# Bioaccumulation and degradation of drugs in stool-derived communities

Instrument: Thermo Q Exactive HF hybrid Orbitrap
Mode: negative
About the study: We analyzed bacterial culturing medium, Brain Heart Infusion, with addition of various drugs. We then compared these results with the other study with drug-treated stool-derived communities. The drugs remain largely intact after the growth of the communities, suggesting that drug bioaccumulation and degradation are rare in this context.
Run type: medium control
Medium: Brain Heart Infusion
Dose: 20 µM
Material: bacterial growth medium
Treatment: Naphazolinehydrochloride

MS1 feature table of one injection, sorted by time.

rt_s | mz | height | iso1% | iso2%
139 | 370.815 | 3.2e5 | - | -
139 | 214.919 | 3.1e5 | - | -
139 | 211.062 | 1.8e5 | - | -
139 | 454.776 | 1.8e5 | - | -
139 | 538.738 | 1.4e5 | - | -
139 | 464.805 | 1.2e6 | - | -
139 | 291.099 | 1.0e6 | 17 | -
139 | 363.179 | 9.6e5 | - | -
139 | 381.972 | 8.3e5 | - | -
139 | 548.767 | 8.3e5 | 10 | 47
139 | 247.112 | 7.3e5 | 10 | -
139 | 298.010 | 6.9e5 | - | -
139 | 466.803 | 4.9e5 | - | -
139 | 465.933 | 4.0e5 | - | -
139 | 549.894 | 3.5e5 | - | -
139 | 633.856 | 2.8e5 | - | -
139 | 282.156 | 2.3e5 | - | -
139 | 345.086 | 2.3e5 | - | -
139 | 716.690 | 2.0e5 | - | -
139 | 153.032 | 1.9e5 | - | -
139 | 375.060 | 1.9e5 | - | -
139 | 634.727 | 1.9e5 | - | -
139 | 439.220 | 1.9e5 | - | -
139 | 383.970 | 1.6e5 | - | -
139 | 300.135 | 1.5e5 | - | -
139 | 718.689 | 1.4e5 | - | -
139 | 635.854 | 1.4e5 | - | -
139 | 717.819 | 1.3e5 | - | -
140 | 261.124 | 1.4e6 | - | -
140 | 425.205 | 5.7e5 | 22 | -
140 | 170.057 | 3.7e5 | - | -
140 | 176.092 | 2.1e5 | - | -
140 | 279.084 | 1.6e5 | - | -
140 | 197.066 | 8.1e5 | - | -
140 | 293.151 | 6.8e5 | 20 | -
140 | 243.062 | 5.7e5 | 12 | -
140 | 200.067 | 4.9e5 | - | -
140 | 429.218 | 4.2e5 | 27 | -
140 | 632.729 | 3.8e5 | - | -
140 | 224.115 | 3.4e5 | - | -
140 | 468.148 | 2.3e5 | - | -
140 | 389.194 | 2.2e5 | - | -
140 | 211.082 | 1.9e5 | - | -
140 | 131.084 | 1.8e5 | - | -
140 | 372.812 | 1.8e5 | - | -
140 | 540.736 | 1.6e5 | - | -
140 | 318.158 | 1.0e6 | - | -
140 | 332.165 | 4.5e5 | - | -
140 | 364.163 | 3.9e5 | - | -
140 | 196.946 | 1.8e5 | - | -
140 | 141.066 | 1.6e5 | - | -
141 | 311.102 | 1.1e6 | 14 | -
141 | 310.151 | 6.7e5 | - | -
141 | 333.178 | 5.2e5 | - | -
141 | 395.063 | 1.7e5 | - | -
141 | 119.034 | 1.2e6 | - | -
141 | 287.173 | 4.7e5 | - | -
141 | 237.099 | 3.3e5 | - | -
141 | 498.203 | 1.5e5 | - | -
141 | 379.209 | 1.4e5 | - | -
142 | 190.928 | 6.9e5 | - | -
142 | 210.124 | 6.7e5 | - | -
142 | 357.215 | 5.6e5 | - | -
142 | 185.045 | 4.9e5 | - | -
142 | 362.176 | 3.9e5 | - | -
142 | 228.137 | 1.9e5 | - | -
142 | 232.119 | 1.5e5 | - | -
142 | 259.130 | 1.3e5 | - | -
142 | 71.013 | 8.6e5 | - | -
142 | 361.107 | 6.8e5 | - | -
142 | 360.131 | 5.7e5 | - | -
142 | 210.088 | 5.5e5 | - | -
142 | 491.194 | 3.8e5 | 22 | -
142 | 279.099 | 2.0e5 | - | -
142 | 263.117 | 1.9e5 | - | -
142 | 218.103 | 1.7e5 | - | -
142 | 94.980 | 1.7e5 | - | -
142 | 421.222 | 1.7e5 | - | -
142 | 424.122 | 1.7e5 | - | -
142 | 260.071 | 1.6e5 | - | -
142 | 346.162 | 1.6e5 | - | -
142 | 140.985 | 1.4e5 | - | -
142 | 136.076 | 1.4e5 | - | -
142 | 359.979 | 1.4e5 | - | -
142 | 455.288 | 1.3e5 | - | -
142 | 231.992 | 1.3e5 | - | -
143 | 265.989 | 1.3e6 | - | -
143 | 113.024 | 1.3e6 | - | -
143 | 527.247 | 1.2e6 | 25 | -
143 | 266.088 | 8.9e5 | 12 | -
143 | 256.059 | 7.8e5 | - | -
143 | 229.083 | 7.8e5 | - | -
143 | 143.034 | 6.9e5 | - | -
143 | 101.024 | 6.6e5 | - | -
143 | 336.170 | 5.5e5 | - | -
143 | 348.160 | 5.0e5 | - | -
143 | 406.105 | 4.8e5 | - | -
143 | 364.188 | 4.8e5 | - | -
143 | 201.088 | 4.6e5 | - | -
143 | 61.987 | 4.5e5 | - | -
143 | 480.257 | 4.5e5 | 27 | -
143 | 360.099 | 4.3e5 | - | -
143 | 146.938 | 4.3e5 | - | -
143 | 401.241 | 4.2e5 | - | -
143 | 267.986 | 3.8e5 | - | -
143 | 448.230 | 3.7e5 | - | -
143 | 128.071 | 3.7e5 | - | -
143 | 284.071 | 3.5e5 | - | -
143 | 377.194 | 3.5e5 | - | -
143 | 172.061 | 3.3e5 | - | -
143 | 220.082 | 3.2e5 | - | -
143 | 275.089 | 3.2e5 | - | -
143 | 537.304 | 3.1e5 | - | -
143 | 180.899 | 3.1e5 | - | -
143 | 334.178 | 3.1e5 | - | -
143 | 194.012 | 2.9e5 | - | -
143 | 272.125 | 2.8e5 | - | -
143 | 274.022 | 2.8e5 | - | -
143 | 352.164 | 2.7e5 | - | -
143 | 258.056 | 2.4e5 | - | -
143 | 399.188 | 2.3e5 | - | -
143 | 149.045 | 2.2e5 | - | -
143 | 257.114 | 2.1e5 | - | -
143 | 240.099 | 2.1e5 | - | -
143 | 317.021 | 2.1e5 | - | -
143 | 235.072 | 2.0e5 | - | -
143 | 454.267 | 2.0e5 | - | -
143 | 385.246 | 2.0e5 | - | -
143 | 338.167 | 1.8e5 | - | -
143 | 136.909 | 1.7e5 | - | -
143 | 286.141 | 1.7e5 | - | -
143 | 687.421 | 1.6e5 | - | -
143 | 415.256 | 1.6e5 | - | -
143 | 461.241 | 1.6e5 | - | -
143 | 289.141 | 1.5e5 | - | -
143 | 170.870 | 1.5e5 | - | -
143 | 296.099 | 9.3e5 | - | -
143 | 545.283 | 6.9e5 | 39 | -
143 | 254.067 | 6.8e5 | 18 | -
143 | 189.040 | 6.2e5 | - | -
143 | 819.427 | 5.7e5 | 43 | -
143 | 364.128 | 5.4e5 | - | -
143 | 366.046 | 5.2e5 | - | -
143 | 350.172 | 4.1e5 | 24 | -
143 | 354.126 | 3.8e5 | - | -
143 | 324.193 | 3.8e5 | - | -
143 | 371.230 | 3.4e5 | - | -
143 | 501.305 | 3.4e5 | - | -
143 | 395.167 | 3.1e5 | - | -
143 | 311.108 | 2.9e5 | - | -
143 | 427.256 | 2.6e5 | - | -
143 | 94.994 | 2.3e5 | - | -
143 | 231.098 | 2.1e5 | - | -
143 | 615.314 | 2.0e5 | - | -
143 | 174.077 | 1.8e5 | - | -
143 | 484.278 | 1.7e5 | - | -
143 | 429.272 | 1.6e5 | - | -
143 | 243.146 | 1.5e5 | - | -
143 | 452.215 | 1.4e5 | - | -
143 | 427.176 | 1.5e6 | 17 | -
143 | 174.040 | 1.0e6 | 8 | -
143 | 279.135 | 9.2e5 | 13 | -
143 | 551.284 | 8.4e5 | 26 | -
143 | 356.183 | 7.8e5 | 9 | -
143 | 201.124 | 4.8e5 | - | -
143 | 227.079 | 3.9e5 | - | -
143 | 283.069 | 3.9e5 | - | -
143 | 399.164 | 3.7e5 | - | -
143 | 387.150 | 3.7e5 | - | -
143 | 119.010 | 3.5e5 | - | -
143 | 313.114 | 2.7e5 | - | -
143 | 453.236 | 2.5e5 | - | -
143 | 211.072 | 2.1e5 | - | -
143 | 130.115 | 2.0e5 | - | -
143 | 440.252 | 1.8e5 | - | -
143 | 366.125 | 1.6e5 | - | -
143 | 219.077 | 1.5e5 | - | -
143 | 152.048 | 1.3e5 | - | -
143 | 445.169 | 1.3e5 | - | -
144 | 188.056 | 8.3e5 | 10 | -
144 | 393.200 | 5.0e5 | 13 | -
144 | 633.326 | 4.7e5 | - | -
144 | 241.094 | 4.6e5 | - | -
144 | 147.066 | 2.1e5 | - | -
144 | 367.154 | 2.0e5 | - | -
144 | 246.088 | 1.4e5 | - | -
144 | 226.131 | 6.4e5 | - | -
144 | 534.297 | 4.1e5 | - | -
144 | 119.059 | 4.0e5 | - | -
144 | 298.177 | 2.6e5 | - | -
144 | 514.325 | 2.2e5 | - | -
144 | 525.305 | 2.1e5 | - | -
144 | 272.137 | 1.5e5 | - | -
144 | 420.235 | 1.4e5 | - | -
144 | 264.055 | 1.4e5 | - | -
145 | 400.170 | 1.3e6 | 15 | -
145 | 502.325 | 9.7e5 | - | -
145 | 573.362 | 9.7e5 | 31 | -
145 | 253.119 | 1.5e5 | - | -
145 | 310.078 | 9.8e5 | - | -
145 | 335.183 | 3.9e5 | - | -
145 | 157.061 | 3.7e5 | - | -
145 | 417.199 | 3.4e5 | - | -
145 | 431.288 | 3.2e5 | - | -
145 | 137.986 | 2.4e5 | - | -
145 | 368.120 | 2.3e5 | - | -
145 | 374.087 | 1.9e5 | - | -
145 | 329.133 | 1.6e5 | - | -
145 | 71.544 | 1.5e5 | - | -
145 | 634.329 | 1.4e5 | - | -
146 | 219.044 | 9.1e5 | - | -
146 | 728.346 | 7.8e5 | 36 | -
146 | 447.246 | 3.4e5 | - | -
146 | 349.173 | 2.8e5 | - | -
146 | 100.003 | 2.7e5 | - | -
146 | 399.108 | 2.5e5 | - | -
146 | 251.117 | 2.0e5 | - | -
146 | 369.214 | 1.9e5 | - | -
146 | 337.126 | 1.5e5 | - | -
146 | 159.029 | 1.4e5 | - | -
146 | 387.225 | 9.4e5 | 13 | -
146 | 146.045 | 8.7e5 | - | -
146 | 202.072 | 6.9e5 | - | -
146 | 293.974 | 6.5e5 | - | -
146 | 241.083 | 4.4e5 | - | -
146 | 121.038 | 3.6e5 | - | -
146 | 516.250 | 2.9e5 | - | -
146 | 370.136 | 2.9e5 | - | -
146 | 513.304 | 2.3e5 | - | -
146 | 126.055 | 2.0e5 | - | -
146 | 326.109 | 1.9e5 | - | -
146 | 373.173 | 1.4e5 | - | -
146 | 484.278 | 1.4e5 | - | -
146 | 283.945 | 1.4e5 | - | -
146 | 74.024 | 1.4e5 | - | -
146 | 202.997 | 1.4e5 | - | -
146 | 448.230 | 7.9e5 | 16 | -
146 | 355.162 | 7.5e5 | 21 | -
146 | 301.141 | 6.8e5 | 12 | -
146 | 335.073 | 4.1e5 | - | -
146 | 343.199 | 4.0e5 | 22 | -
146 | 369.178 | 4.0e5 | - | -
146 | 273.088 | 4.0e5 | - | -
146 | 201.051 | 3.8e5 | - | -
146 | 156.093 | 3.7e5 | - | -
146 | 147.029 | 3.6e5 | - | -
146 | 98.024 | 3.6e5 | - | -
146 | 201.088 | 3.4e5 | - | -
146 | 193.073 | 3.4e5 | - | -
146 | 237.099 | 3.3e5 | - | -
146 | 274.120 | 3.2e5 | 26 | -
146 | 397.020 | 3.1e5 | - | -
146 | 274.093 | 3.0e5 | - | -
146 | 371.230 | 3.0e5 | - | -
146 | 273.109 | 2.6e5 | - | -
146 | 471.283 | 2.6e5 | - | -
146 | 158.045 | 2.5e5 | - | -
146 | 243.098 | 2.4e5 | - | -
146 | 157.025 | 2.3e5 | - | -
146 | 492.256 | 2.2e5 | - | -
146 | 272.125 | 2.1e5 | - | -
146 | 401.241 | 1.8e5 | - | -
146 | 836.433 | 1.8e5 | - | -
146 | 391.139 | 1.7e5 | - | -
146 | 240.099 | 1.7e5 | - | -
146 | 356.066 | 1.7e5 | - | -
146 | 185.093 | 1.6e5 | - | -
146 | 206.057 | 1.6e5 | - | -
146 | 419.207 | 1.5e5 | - | -
146 | 176.046 | 1.5e5 | - | -
146 | 267.010 | 1.5e5 | - | -
146 | 315.120 | 1.4e5 | - | -
146 | 387.060 | 1.4e5 | - | -
146 | 405.154 | 1.4e5 | - | -
146 | 284.045 | 1.3e5 | - | -
147 | 259.049 | 1.4e6 | - | -
147 | 231.098 | 1.2e6 | - | -
147 | 287.125 | 1.1e6 | 9 | -
147 | 187.072 | 1.1e6 | - | -
147 | 242.052 | 9.6e5 | 6 | -
147 | 445.183 | 8.8e5 | 20 | -
147 | 68.995 | 8.2e5 | - | -
147 | 277.119 | 7.5e5 | 14 | -
147 | 61.987 | 7.4e5 | - | -
147 | 302.136 | 7.3e5 | - | -
147 | 187.941 | 7.1e5 | - | -
147 | 191.019 | 7.0e5 | - | -
147 | 78.985 | 6.9e5 | - | -
147 | 176.002 | 4.9e5 | - | -
147 | 304.133 | 4.6e5 | 31 | -
147 | 257.114 | 4.0e5 | - | -
147 | 351.060 | 3.7e5 | - | -
147 | 219.077 | 3.6e5 | - | -
147 | 243.062 | 3.0e5 | - | -
147 | 218.067 | 3.0e5 | - | -
147 | 367.106 | 3.0e5 | - | -
147 | 617.277 | 2.7e5 | - | -
147 | 409.246 | 2.6e5 | - | -
147 | 294.083 | 2.5e5 | - | -
147 | 287.968 | 2.4e5 | - | -
147 | 229.937 | 2.3e5 | - | -
147 | 793.411 | 2.3e5 | - | -
147 | 442.267 | 2.3e5 | - | -
147 | 429.199 | 2.2e5 | - | -
147 | 334.978 | 2.0e5 | - | -
147 | 255.099 | 1.7e5 | - | -
147 | 457.183 | 1.6e5 | - | -
147 | 345.131 | 1.6e5 | - | -
147 | 413.241 | 1.5e5 | - | -
147 | 63.961 | 1.5e5 | - | -
147 | 338.111 | 1.4e5 | - | -
147 | 301.177 | 1.4e5 | - | -
147 | 103.003 | 1.4e5 | - | -
147 | 756.395 | 7.4e5 | 46 | 14
147 | 510.267 | 5.0e5 | 32 | -
147 | 367.136 | 1.8e5 | - | -
147 | 96.969 | 1.4e5 | - | -
147 | 385.173 | 1.4e5 | - | -
147 | 88.987 | 1.3e5 | - | -
148 | 366.180 | 6.3e5 | 19 | 32
148 | 272.162 | 4.5e5 | 13 | -
148 | 232.931 | 4.3e5 | 20 | -
148 | 459.199 | 2.0e5 | - | -
148 | 272.023 | 2.0e5 | - | -
148 | 249.019 | 1.8e5 | - | -
148 | 175.024 | 1.6e5 | - | -
148 | 142.050 | 1.3e6 | - | -
148 | 279.135 | 7.7e5 | 15 | -
148 | 322.114 | 6.9e5 | - | -
148 | 177.040 | 4.4e5 | - | -
148 | 376.188 | 4.4e5 | - | -
148 | 144.077 | 3.4e5 | - | -
148 | 363.178 | 3.3e5 | - | -
148 | 147.029 | 3.2e5 | - | -
148 | 319.097 | 3.0e5 | - | -
148 | 236.093 | 2.9e5 | - | -
148 | 501.200 | 2.5e5 | - | -
148 | 470.262 | 2.4e5 | - | -
148 | 316.115 | 2.1e5 | - | -
148 | 323.102 | 1.9e5 | - | -
148 | 246.062 | 1.5e5 | - | -
148 | 444.197 | 1.5e5 | - | -
148 | 358.199 | 1.4e5 | - | -
148 | 217.083 | 1.3e5 | - | -
149 | 221.093 | 1.4e6 | 12 | -
149 | 365.120 | 9.6e5 | - | -
149 | 305.081 | 9.1e5 | - | -
149 | 409.147 | 7.3e5 | - | -
149 | 201.957 | 5.2e5 | - | -
149 | 401.157 | 4.3e5 | - | -
149 | 245.096 | 4.2e5 | - | -
149 | 117.928 | 4.1e5 | - | -
149 | 284.162 | 3.1e5 | - | -
149 | 174.077 | 3.1e5 | - | -
149 | 88.039 | 2.8e5 | - | -
149 | 114.933 | 2.4e5 | - | -
149 | 214.978 | 2.1e5 | - | -
149 | 118.923 | 2.0e5 | - | -
149 | 657.327 | 2.0e5 | 40 | -
149 | 134.894 | 1.9e5 | - | -
149 | 224.067 | 1.9e5 | - | -
149 | 488.273 | 1.9e5 | - | -
149 | 314.136 | 1.8e5 | - | -
149 | 444.247 | 1.8e5 | - | -
149 | 425.160 | 1.7e5 | - | -
149 | 170.045 | 1.5e5 | - | -
149 | 131.045 | 1.3e5 | - | -
149 | 393.188 | 1.4e6 | 13 | -
149 | 143.034 | 1.2e6 | - | -
149 | 297.070 | 5.1e5 | - | -
149 | 333.131 | 4.1e5 | - | -
149 | 179.098 | 2.9e5 | - | -
149 | 260.104 | 2.3e5 | - | -
149 | 179.011 | 2.3e5 | - | -
149 | 261.979 | 2.1e5 | - | -
149 | 209.066 | 1.4e5 | - | -
149 | 180.059 | 1.1e6 | 16 | -
149 | 129.936 | 7.8e5 | - | -
149 | 99.925 | 7.0e5 | - | -
149 | 187.022 | 5.3e5 | - | -
149 | 174.926 | 2.7e5 | - | -
149 | 252.099 | 2.7e5 | - | -
149 | 179.014 | 2.5e5 | - | -
149 | 85.029 | 2.3e5 | - | -
149 | 179.101 | 2.2e5 | - | -
149 | 266.088 | 2.2e5 | - | -
149 | 90.027 | 1.5e5 | - | -
150 | 269.112 | 6.8e5 | 13 | -
150 | 117.918 | 2.6e5 | - | -
150 | 326.125 | 2.6e5 | - | -
150 | 142.928 | 2.3e5 | - | -
150 | 523.253 | 2.0e5 | - | -
150 | 100.914 | 1.8e5 | - | -
150 | 337.100 | 2.6e5 | - | -
150 | 289.081 | 2.5e5 | - | -
150 | 133.923 | 1.9e5 | - | -
151 | 792.861 | 9.3e5 | 16 | -
151 | 267.060 | 7.4e5 | - | -
151 | 690.880 | 5.9e5 | - | -
151 | 860.849 | 5.5e5 | 24 | -
